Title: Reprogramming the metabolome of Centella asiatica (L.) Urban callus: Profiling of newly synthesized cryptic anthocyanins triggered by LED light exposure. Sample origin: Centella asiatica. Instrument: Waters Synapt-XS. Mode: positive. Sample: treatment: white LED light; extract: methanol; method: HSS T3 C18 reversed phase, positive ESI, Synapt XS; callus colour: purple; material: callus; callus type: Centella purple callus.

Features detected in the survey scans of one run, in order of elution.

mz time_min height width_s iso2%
444.835 0.76 9.5e2 3 -
426.860 0.76 9.5e2 3 -
360.865 0.76 6.2e2 3 -
342.891 0.77 6.3e2 3 -
212.861 0.77 3.2e3 1 -
122.935 0.77 1.1e3 3 -
380.799 0.77 8.4e2 2 -
296.830 0.77 7.7e2 2 -
290.873 0.78 1.6e4 3 -
206.904 0.78 6.9e3 3 -
276.897 0.78 1.4e3 3 -
190.929 0.78 1.3e3 3 -
376.841 0.78 8.6e2 2 -
274.897 0.79 6.5e3 3 -
292.871 0.79 4.5e3 3 -
542.781 0.79 3.2e3 3 -
458.811 0.79 3.0e3 3 -
442.836 0.79 2.3e3 3 -
358.867 0.79 2.1e3 3 -
374.842 0.79 2.0e3 3 -
544.779 0.79 1.7e3 3 -
208.902 0.79 1.3e3 3 -
460.810 0.79 1.2e3 3 15
528.803 0.79 1.2e3 3 22
232.010 0.79 9.7e2 4 -
610.773 0.79 9.4e2 2 -
251.054 0.79 9.7e3 1 14
335.022 0.79 1.7e3 1 -
235.078 0.79 1.5e3 2 -
418.991 0.79 1.4e3 1 -
403.015 0.79 8.3e2 1 -
319.047 0.79 6.2e2 2 -
189.177 0.79 5.7e3 2 -
246.202 0.79 9.5e2 1 -
213.094 0.80 9.8e3 2 7
188.192 0.80 6.9e3 1 -
338.216 0.80 9.9e2 1 -
197.118 0.80 6.3e2 2 -
212.870 0.80 1.8e3 1 -
227.111 0.80 6.6e2 1 -
175.135 0.81 3.6e4 2 1
189.152 0.81 1.3e4 1 -
156.091 0.81 1.5e3 2 -
174.911 0.81 1.5e3 3 -
310.855 0.81 9.2e2 2 -
299.019 0.81 8.2e2 3 -
241.052 0.81 5.9e2 1 -
223.008 0.81 5.9e2 2 -
185.050 0.82 5.8e3 2 8
320.992 0.82 6.2e2 2 -
147.089 0.82 2.2e4 2 -
243.205 0.82 1.5e3 2 -
222.049 0.82 8.6e2 2 -
169.074 0.82 7.0e2 2 -
130.061 0.83 9.7e2 2 -
184.090 0.83 3.3e3 3 -
271.093 0.84 5.9e2 2 -
148.074 0.85 3.5e3 2 -
258.133 0.85 1.2e4 2 -
176.119 0.85 2.1e3 2 -
261.060 0.85 1.6e3 2 -
159.091 0.86 1.2e3 2 -
198.116 0.86 7.5e2 4 -
166.068 0.87 1.6e3 2 -
270.125 0.87 1.1e3 1 -
296.093 0.87 7.3e2 2 -
279.073 0.87 7.1e2 3 -
214.078 0.87 6.9e2 3 -
331.181 0.87 6.5e2 2 -
266.148 0.87 1.3e3 2 -
156.091 0.87 8.3e2 3 -
203.169 0.88 1.9e4 1 -
203.071 0.88 1.4e4 2 1
229.151 0.88 3.1e3 1 -
340.154 0.88 1.0e3 1 -
249.058 0.88 6.3e2 2 -
143.094 0.88 5.9e2 1 -
325.142 0.88 3.4e4 2 1
289.117 0.88 6.3e3 2 -
342.170 0.88 4.7e3 2 -
271.105 0.88 3.5e3 2 -
247.103 0.88 1.9e3 2 -
307.129 0.88 1.3e3 2 -
253.094 0.88 1.3e3 2 -
163.074 0.88 1.2e3 3 -
259.105 0.88 1.1e3 2 -
145.063 0.88 9.6e2 2 -
241.092 0.88 8.0e2 2 -
219.047 0.88 8.1e4 2 5
455.157 0.88 4.8e3 2 -
220.049 0.88 4.3e3 2 -
229.083 0.88 3.5e3 1 -
180.103 0.88 1.6e3 3 -
244.155 0.88 7.4e2 1 -
284.105 0.88 6.4e2 3 -
247.162 0.88 6.2e2 2 -
191.121 0.89 6.1e4 2 1
174.092 0.89 1.5e3 2 -
223.080 0.89 1.4e3 2 -
290.117 0.89 7.1e2 2 -
209.122 0.90 3.2e3 1 -
276.144 0.90 1.0e3 2 -
286.117 0.90 8.9e3 2 -
543.182 0.91 1.1e4 5 9
260.077 0.91 7.5e3 2 -
527.206 0.91 1.2e3 5 -
346.040 0.91 1.2e3 2 -
244.102 0.91 8.1e2 2 -
235.114 0.91 7.9e2 2 -
293.089 0.91 6.3e3 1 -
307.071 0.91 9.4e2 1 -
214.149 0.91 6.9e2 1 -
293.124 0.92 9.4e2 3 -
277.114 0.92 7.5e2 1 -
148.074 0.92 1.2e3 2 -
476.239 0.92 7.4e2 1 -
490.221 0.92 8.3e3 1 5
458.228 0.93 8.1e3 1 -
217.101 0.93 2.1e3 1 -
705.250 0.93 1.7e3 3 -
523.254 0.93 7.6e2 3 -
220.103 0.93 6.6e2 2 -
238.114 0.93 5.7e3 2 -
363.101 0.93 8.9e3 2 7
342.169 0.93 5.8e3 2 -
383.114 0.93 5.0e3 3 3
525.169 0.93 3.6e3 2 -
504.237 0.93 2.5e3 2 6
366.143 0.93 1.1e3 3 -
343.163 0.93 1.1e3 3 -
388.216 0.93 1.0e3 2 -
687.237 0.93 1.0e3 2 -
347.125 0.93 8.3e2 2 -
666.303 0.93 6.6e2 2 -
204.105 0.94 1.7e4 2 2
222.118 0.94 5.1e3 2 -
186.093 0.94 3.5e3 2 -
446.227 0.94 1.1e3 3 -
176.118 0.94 7.0e2 3 -
649.279 0.94 6.2e2 2 -
360.182 0.94 3.2e4 2 3
381.113 0.95 8.0e4 3 -
432.211 0.95 3.1e3 3 -
522.250 0.95 2.8e3 4 -
365.138 0.95 8.2e3 3 -
476.188 0.95 1.5e3 1 -
448.209 0.95 7.9e2 3 -
258.169 0.96 1.5e3 2 -
219.117 0.96 1.7e3 1 -
277.128 0.96 1.4e3 1 -
203.121 0.96 1.1e3 1 -
244.115 0.96 7.7e2 1 -
330.167 0.96 7.5e2 2 -
233.134 0.96 3.2e3 1 -
622.312 0.96 2.7e3 2 10
305.054 0.96 1.8e3 2 12
430.230 0.96 1.7e3 1 -
245.098 0.96 1.4e3 2 -
373.206 0.96 1.3e3 2 -
348.102 0.96 1.1e3 1 -
351.097 0.96 1.1e3 2 -
284.123 0.96 9.8e2 2 -
219.153 0.96 9.1e2 2 -
248.081 0.96 7.7e2 1 -
460.244 0.97 4.9e4 1 3
384.185 0.97 4.1e3 1 -
308.119 0.97 3.9e3 1 8
146.106 0.97 2.0e3 2 -
332.163 0.97 1.3e3 2 -
189.142 0.97 9.0e2 2 -
252.076 0.97 7.3e2 2 -
249.083 0.97 7.1e2 2 -
224.149 0.97 7.0e2 2 -
231.071 0.97 6.4e2 2 -
235.140 0.97 1.9e4 2 1
175.125 0.97 4.5e3 2 -
158.104 0.97 1.9e3 2 -
226.174 0.98 1.6e3 2 -
194.135 0.98 1.2e3 2 -
226.176 0.98 1.6e3 2 -
254.183 0.98 1.5e3 3 -
432.216 0.99 8.5e2 2 -
231.011 1.00 1.5e3 2 -
175.131 1.01 3.0e3 12 -
233.133 1.01 1.3e3 3 -
182.097 1.01 6.5e3 3 -
524.246 1.01 4.8e3 3 -
219.046 1.01 2.8e3 8 -
432.210 1.01 1.1e3 8 -
165.070 1.01 7.3e2 3 -
360.182 1.03 9.9e3 10 -
203.071 1.05 7.0e2 14 -
148.056 1.13 4.5e3 11 -
461.246 1.21 5.9e2 7 -
245.099 1.30 7.4e2 3 -
284.124 1.33 1.0e3 2 -
172.076 1.34 6.8e2 1 -
217.101 1.35 7.7e2 2 -
231.119 1.35 5.9e2 1 -
175.124 1.35 1.3e4 2 -
